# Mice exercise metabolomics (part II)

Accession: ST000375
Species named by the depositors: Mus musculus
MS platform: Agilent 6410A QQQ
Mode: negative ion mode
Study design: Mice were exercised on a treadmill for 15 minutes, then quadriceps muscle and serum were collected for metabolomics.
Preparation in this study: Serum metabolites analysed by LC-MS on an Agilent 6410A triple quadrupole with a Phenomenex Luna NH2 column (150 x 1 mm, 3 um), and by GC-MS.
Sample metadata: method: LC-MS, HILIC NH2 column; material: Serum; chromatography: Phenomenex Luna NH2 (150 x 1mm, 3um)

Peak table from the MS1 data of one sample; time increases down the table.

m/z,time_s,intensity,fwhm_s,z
433.298,1174,1.2e3,129,-
289.913,1174,1.1e3,41,-
160.844,1176,1.9e3,58,-
162.841,1176,1.5e3,54,-
268.903,1176,1.4e3,76,-
250.981,1176,1.3e3,29,-
199.808,1176,1.3e3,38,-
233.926,1177,3.5e3,25,-
157.126,1178,1.4e3,157,-
211.932,1178,9.4e2,31,-
211.937,1179,1.2e3,14,-
980.290,1179,8.9e2,8,-
246.892,1180,9.1e2,9,-
272.887,1182,9.7e2,12,-
274.058,1183,1.4e3,16,-
325.023,1184,2.3e3,72,-
339.036,1184,1.5e3,15,-
290.910,1184,8.8e2,6,-
366.886,1185,1.4e3,8,-
221.847,1185,1.2e3,37,-
119.032,1186,1.8e3,10,-
155.949,1187,9.7e2,82,-
233.928,1188,3.5e3,25,-
380.016,1188,1.1e3,8,-
274.054,1189,1.4e3,8,-
248.046,1189,8.9e2,28,-
219.848,1190,1.2e3,33,-
330.922,1192,1.7e3,25,-
338.900,1192,9.2e2,25,-
176.049,1193,1.2e3,16,-
503.278,1194,1.5e3,133,-
134.900,1194,1.2e3,13,-
208.073,1194,9.1e2,18,-
345.014,1195,2.4e3,7,-
197.811,1195,2.2e3,64,-
214.918,1195,1.7e3,30,-
134.897,1195,1.1e3,15,-
376.949,1195,1.1e3,10,-
314.911,1195,8.7e2,12,-
132.940,1196,1.9e3,109,-
194.910,1197,1.4e3,29,-
376.944,1197,1.2e3,4,-
332.919,1197,9.5e2,53,-
255.236,1198,3.9e3,60,-
249.039,1198,2.6e3,44,-
196.907,1198,1.6e3,43,-
327.022,1198,9.8e2,11,-
290.908,1198,9.4e2,12,-
253.023,1198,8.9e2,17,-
209.937,1199,2.0e3,83,-
136.939,1200,2.7e3,116,-
219.849,1200,1.2e3,74,-
257.823,1201,1.9e3,19,-
462.070,1201,1.4e3,8,-
330.919,1202,1.8e3,6,-
211.933,1202,9.6e2,24,-
257.819,1204,1.7e3,5,-
250.980,1204,1.4e3,9,-
116.962,1206,9.2e2,14,-
134.896,1206,9.0e2,11,-
193.057,1207,9.0e2,39,-
283.266,1208,1.8e3,14,-
176.047,1208,1.3e3,22,-
335.908,1208,9.0e2,20,-
234.925,1209,3.3e3,65,-
285.099,1209,1.1e3,6,-
255.825,1210,1.8e3,41,-
339.034,1210,1.3e3,41,-
156.945,1211,1.0e3,17,-
442.019,1212,3.6e3,9,1
292.894,1212,3.0e3,85,-
310.904,1212,2.4e3,58,-
233.928,1214,3.7e3,15,-
327.018,1215,1.1e3,13,-
248.975,1216,1.8e3,9,-
749.246,1216,1.3e3,8,-
289.914,1216,1.1e3,29,-
285.103,1216,1.1e3,47,-
134.897,1216,9.4e2,25,-
214.915,1218,1.6e3,9,-
209.938,1219,2.4e3,41,-
195.814,1219,1.9e3,43,-
259.924,1219,1.0e3,32,-
364.891,1221,2.9e3,86,-
257.822,1221,1.8e3,28,-
250.982,1221,1.5e3,9,-
199.807,1221,1.1e3,24,-
174.956,1222,2.1e3,16,-
199.811,1224,1.1e3,11,-
176.052,1224,1.0e3,8,-
292.897,1225,3.2e3,20,-
259.928,1225,1.2e3,8,-
299.822,1225,1.2e3,98,-
332.922,1225,9.2e2,11,-
327.022,1225,9.2e2,7,-
194.915,1226,1.4e3,9,-
295.002,1226,9.2e2,9,-
191.026,1229,2.9e3,11,-
325.021,1230,2.0e3,21,-
195.813,1230,1.6e3,61,-
162.843,1230,1.3e3,27,-
311.911,1230,1.1e3,66,-
234.925,1231,3.2e3,9,-
255.824,1231,1.7e3,9,-
160.845,1231,1.5e3,13,-
312.909,1232,2.9e3,9,-
191.021,1232,2.6e3,5,-
335.905,1233,1.4e3,32,-
311.914,1234,1.2e3,10,-
155.947,1234,1.1e3,14,-
547.155,1235,2.3e3,7,-
259.922,1235,1.1e3,9,-
332.917,1235,9.9e2,10,-
209.937,1236,2.3e3,35,-
558.066,1236,1.6e3,58,1
212.932,1236,9.4e2,48,-
255.827,1237,1.7e3,6,-
289.911,1237,1.1e3,16,-
196.907,1238,1.6e3,62,-
426.025,1239,2.3e3,12,-
174.957,1239,2.2e3,27,-
197.812,1239,2.2e3,32,-
257.928,1240,1.4e3,62,-
313.910,1240,1.1e3,16,-
440.873,1241,8.7e2,61,-
310.906,1242,2.4e3,41,-
250.984,1242,1.1e3,26,-
134.895,1242,1.0e3,6,-
306.079,1243,2.4e3,85,-
214.917,1243,1.8e3,20,-
285.102,1243,1.2e3,22,-
199.807,1245,1.0e3,8,-
294.999,1245,8.9e2,20,-
233.928,1246,3.7e3,24,-
173.961,1247,2.1e3,84,-
261.060,1247,1.1e3,20,-
199.809,1248,1.0e3,18,-
276.935,1248,8.9e2,47,-
293.895,1249,8.8e2,23,-
255.825,1251,1.7e3,45,-
287.914,1252,2.4e3,162,-
297.825,1252,1.4e3,86,-
710.267,1252,1.2e3,10,2
191.023,1253,2.6e3,45,-
283.267,1253,1.8e3,13,-
214.916,1254,1.7e3,14,-
162.843,1254,1.5e3,22,-
290.910,1254,1.0e3,68,-
339.036,1254,1.0e3,13,-
337.902,1256,1.3e3,45,-
274.882,1256,9.5e2,21,-
234.926,1257,3.2e3,13,-
249.039,1257,2.6e3,38,-
257.929,1257,1.6e3,23,-
442.869,1257,1.0e3,66,-
312.912,1259,3.3e3,31,1
289.911,1259,1.0e3,11,-
283.270,1260,1.4e3,17,-
257.820,1260,1.3e3,10,-
260.923,1260,1.1e3,70,-
250.982,1260,9.5e2,12,-
59.017,1261,1.1e3,77,-
156.948,1261,9.6e2,14,-
209.069,1261,9.0e2,16,-
283.266,1262,1.6e3,11,-
489.281,1262,1.3e3,37,-
503.280,1262,1.3e3,41,-
160.846,1263,1.4e3,42,-
297.824,1263,1.3e3,11,-
325.024,1263,1.3e3,29,-
162.841,1264,1.6e3,28,-
338.898,1264,1.0e3,33,-
194.910,1265,1.4e3,16,-
535.087,1267,1.1e3,10,-
366.889,1268,1.8e3,121,-
289.915,1268,1.1e3,22,-
268.908,1268,9.6e2,9,-
197.809,1269,2.1e3,17,-
337.901,1269,1.3e3,32,-
156.948,1269,9.8e2,20,-
285.106,1270,9.2e2,8,-
155.948,1271,1.2e3,28,-
260.919,1271,8.9e2,9,-
365.889,1271,8.7e2,22,-
209.936,1273,2.1e3,22,-
339.039,1273,9.9e2,14,-
364.892,1274,3.3e3,62,-
306.081,1274,1.8e3,16,-
255.236,1275,3.4e3,48,-
155.952,1275,1.4e3,12,-
958.973,1275,1.3e3,201,-
313.910,1275,1.1e3,9,-
292.894,1276,3.1e3,48,-
325.021,1276,1.2e3,14,-
312.911,1277,3.5e3,16,-
396.867,1277,2.2e3,76,-
173.961,1277,2.1e3,19,-
283.267,1277,1.6e3,13,1
257.928,1278,1.6e3,16,-
293.892,1278,1.0e3,27,-
